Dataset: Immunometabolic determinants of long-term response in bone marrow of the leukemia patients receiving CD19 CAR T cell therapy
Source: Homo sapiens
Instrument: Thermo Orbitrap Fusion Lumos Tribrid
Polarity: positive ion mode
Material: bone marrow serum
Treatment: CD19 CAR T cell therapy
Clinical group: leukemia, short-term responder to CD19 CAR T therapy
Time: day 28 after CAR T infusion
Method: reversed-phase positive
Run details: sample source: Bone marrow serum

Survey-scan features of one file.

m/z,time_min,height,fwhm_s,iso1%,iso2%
451.231,12.74,6.0e5,29,-,-
353.157,12.75,2.2e6,23,-,-
381.188,12.75,1.6e6,38,-,-
139.075,12.75,1.4e6,29,-,-
179.107,12.75,1.2e6,28,-,-
339.142,12.75,1.2e6,23,-,-
395.205,12.75,1.1e6,23,-,-
497.272,12.75,9.8e5,23,-,-
355.173,12.75,8.2e5,20,-,-
467.225,12.75,7.7e5,28,-,-
397.221,12.75,7.2e5,16,-,-
309.168,12.75,6.7e5,35,-,-
413.179,12.75,6.5e5,12,-,-
369.152,12.75,6.5e5,18,-,-
381.152,12.75,6.5e5,32,-,-
465.246,12.75,6.4e5,36,-,-
323.184,12.75,6.3e5,26,-,-
299.148,12.75,6.2e5,26,-,-
1149.324,12.75,5.7e5,26,84,-
239.128,12.75,5.7e5,32,-,-
137.096,12.76,1.7e6,30,-,-
266.139,12.76,1.1e6,28,-,-
453.210,12.76,9.3e5,16,-,-
297.131,12.76,8.4e5,23,-,-
133.101,12.76,7.7e5,22,-,-
159.117,12.76,6.7e5,32,-,-
255.123,12.76,6.5e5,21,-,-
283.154,12.76,6.2e5,28,-,-
413.216,12.76,6.1e5,30,-,-
121.101,12.77,1.6e6,28,-,-
334.186,12.77,1.5e6,24,-,-
437.215,12.77,8.4e5,29,-,-
115.075,12.77,7.2e5,27,-,-
647.458,12.77,6.2e5,16,-,-
357.189,12.77,5.6e5,19,-,-
309.131,12.78,1.3e6,29,-,-
439.231,12.78,1.3e6,31,-,-
163.112,12.78,6.8e5,25,-,-
497.236,12.78,6.6e5,27,-,-
369.226,12.78,5.7e5,33,-,-
1072.310,12.81,9.9e5,18,76,-
379.173,12.82,7.4e5,36,-,-
367.210,12.83,8.6e5,34,-,-
125.071,12.83,6.6e5,45,-,-
1057.295,12.84,2.3e6,36,58,34
325.163,12.84,1.0e6,28,-,-
409.220,12.84,1.0e6,23,-,-
1147.327,12.84,8.6e5,24,-,-
293.137,12.84,6.5e5,9,-,-
768.553,12.85,1.2e6,14,53,-
341.195,12.85,8.5e5,23,-,-
327.179,12.85,6.3e5,23,-,-
385.184,12.86,6.8e5,29,-,-
427.231,12.86,6.1e5,26,-,-
425.252,12.87,6.3e5,31,-,-
464.284,12.88,3.0e6,7,33,-
500.304,12.88,1.3e6,7,49,-
337.162,12.88,1.3e6,31,-,-
750.543,12.88,1.1e6,11,-,-
295.152,12.88,7.9e5,31,-,-
481.241,12.88,6.9e5,30,-,-
541.299,12.88,5.6e5,14,-,-
544.268,12.88,1.5e6,6,30,-
213.113,12.88,8.4e5,8,-,-
511.251,12.88,8.3e5,27,-,-
311.147,12.89,1.5e6,28,-,-
248.170,12.89,1.3e6,9,-,-
740.522,12.89,9.4e5,16,50,-
399.237,12.89,7.8e5,26,-,-
341.157,12.89,7.5e5,24,-,-
482.294,12.89,6.9e5,6,-,-
306.191,12.89,6.1e5,44,-,-
483.295,12.89,6.1e5,12,-,-
522.286,12.90,2.4e6,7,43,-
805.555,12.90,2.0e6,9,-,-
802.535,12.90,1.1e6,8,-,-
1074.307,12.90,8.6e5,20,64,-
118.123,12.90,8.3e5,8,-,-
753.746,12.90,6.9e5,9,-,-
441.247,12.90,6.2e5,33,-,-
323.147,12.91,1.7e6,38,-,-
128.143,12.91,1.3e6,9,-,-
703.575,12.91,1.2e6,9,49,-
523.359,12.91,8.2e5,10,-,-
546.355,12.91,7.4e5,9,-,-
758.222,12.91,6.1e5,11,-,-
262.180,12.91,6.0e5,6,-,-
758.565,12.91,5.8e5,11,-,-
781.557,12.92,2.6e6,14,-,-
130.159,12.92,2.6e6,9,-,-
828.551,12.92,2.3e6,8,53,-
173.201,12.92,1.4e6,7,-,-
308.186,12.92,1.2e6,3,-,-
724.527,12.92,1.1e6,16,-,-
764.522,12.92,1.1e6,7,-,-
279.120,12.92,8.2e5,41,-,-
778.536,12.92,8.1e5,6,-,-
202.217,12.93,3.8e6,9,-,-
138.091,12.93,3.7e6,5,-,-
804.551,12.93,3.7e6,8,-,-
518.322,12.93,2.4e6,4,26,-
784.576,12.93,2.3e6,10,-,-
524.371,12.93,1.9e6,10,30,-
226.952,12.93,1.8e6,5,-,-
761.588,12.93,1.6e6,10,35,-
220.133,12.93,1.6e6,19,-,-
186.222,12.93,1.4e6,6,-,-
222.149,12.93,1.4e6,6,-,-
832.583,12.93,1.3e6,7,-,-
830.565,12.93,1.1e6,11,-,-
158.964,12.93,9.1e5,5,-,-
178.123,12.93,8.8e5,5,-,-
423.199,12.93,8.8e5,27,-,-
730.538,12.93,8.7e5,10,60,-
274.274,12.93,8.0e5,2,-,-
356.168,12.93,7.7e5,6,-,-
238.144,12.93,7.2e5,23,-,-
156.138,12.93,6.3e5,7,-,-
180.102,12.94,3.2e6,2,-,-
250.144,12.94,2.9e6,2,-,-
756.553,12.94,2.7e6,11,43,-
234.149,12.94,2.6e6,2,-,-
497.343,12.94,2.5e6,10,22,-
145.170,12.94,2.4e6,10,-,-
490.280,12.94,2.3e6,2,-,-
165.113,12.94,2.3e6,4,-,-
787.604,12.94,1.7e6,11,-,-
272.150,12.94,1.6e6,2,-,-
701.559,12.94,1.3e6,10,-,-
152.107,12.94,1.0e6,2,-,-
164.107,12.94,1.0e6,2,-,-
278.175,12.94,8.7e5,2,-,-
208.133,12.94,7.2e5,4,-,-
766.535,12.94,5.9e5,9,-,-
125.971,12.95,3.6e6,5,-,-
336.908,12.97,3.7e6,6,-,-
630.774,12.97,3.6e6,6,-,-
443.812,12.97,3.6e6,5,-,-
226.012,12.97,3.2e6,6,-,-
482.843,12.97,2.6e6,6,-,-
120.025,12.97,2.2e6,4,-,-
146.955,12.97,1.6e6,6,-,-
561.752,12.98,5.2e6,4,-,-
126.968,12.98,4.5e6,4,-,-
663.677,12.98,3.8e6,5,-,-
102.010,12.98,3.7e6,5,-,-
439.820,12.98,3.2e6,6,-,-
814.601,12.98,2.3e6,2,-,-
411.826,12.98,2.3e6,6,-,-
120.965,12.98,1.9e6,4,-,-
297.879,12.98,1.5e6,5,-,-
117.980,12.99,5.3e6,4,-,-
184.002,12.99,5.1e6,4,-,-
113.518,12.99,4.4e6,6,-,-
440.819,12.99,4.1e6,5,-,-
251.860,12.99,3.9e6,7,-,-
181.015,12.99,3.3e6,5,-,-
483.840,12.99,3.2e6,6,50,-
462.330,12.99,2.6e6,3,-,-
118.527,12.99,2.4e6,5,-,-
119.975,12.99,2.3e6,3,-,-
102.954,12.99,2.1e6,4,-,-
813.602,12.99,2.1e6,6,-,-
305.919,12.99,2.0e6,8,-,-
313.893,12.99,2.0e6,3,-,-
560.754,12.99,1.9e6,6,-,-
298.880,12.99,1.4e6,7,-,-
516.744,13.00,4.9e6,6,-,-
187.981,13.00,4.9e6,5,-,-
134.972,13.00,4.8e6,7,-,-
133.975,13.00,4.5e6,5,-,-
415.817,13.00,4.1e6,7,-,-
563.748,13.00,4.0e6,6,-,-
631.772,13.00,3.9e6,5,-,-
481.845,13.00,3.8e6,5,-,-
517.742,13.00,3.8e6,6,50,-
252.858,13.00,3.6e6,6,-,-
515.746,13.00,3.5e6,5,-,-
564.746,13.00,3.2e6,6,-,-
632.770,13.00,3.0e6,6,53,-
306.917,13.00,2.7e6,6,-,-
101.964,13.00,2.6e6,5,-,-
112.516,13.00,2.6e6,6,-,-
185.996,13.00,2.2e6,5,-,-
307.915,13.00,2.2e6,7,-,-
169.984,13.00,1.9e6,5,-,-
118.978,13.00,1.6e6,7,-,-
269.872,13.00,1.4e6,3,-,-
125.962,13.01,5.1e6,6,-,-
124.964,13.01,3.2e6,5,-,-
558.769,13.01,3.1e6,3,-,-
337.907,13.01,3.0e6,6,-,-
371.797,13.01,2.6e6,5,-,-
146.988,13.01,2.5e6,4,-,-
106.520,13.01,2.5e6,5,-,-
270.869,13.01,2.1e6,4,-,-
128.963,13.01,2.0e6,3,-,-
118.028,13.01,1.7e6,7,-,-
711.678,13.01,1.5e6,6,-,-
126.970,13.01,1.4e6,7,-,-
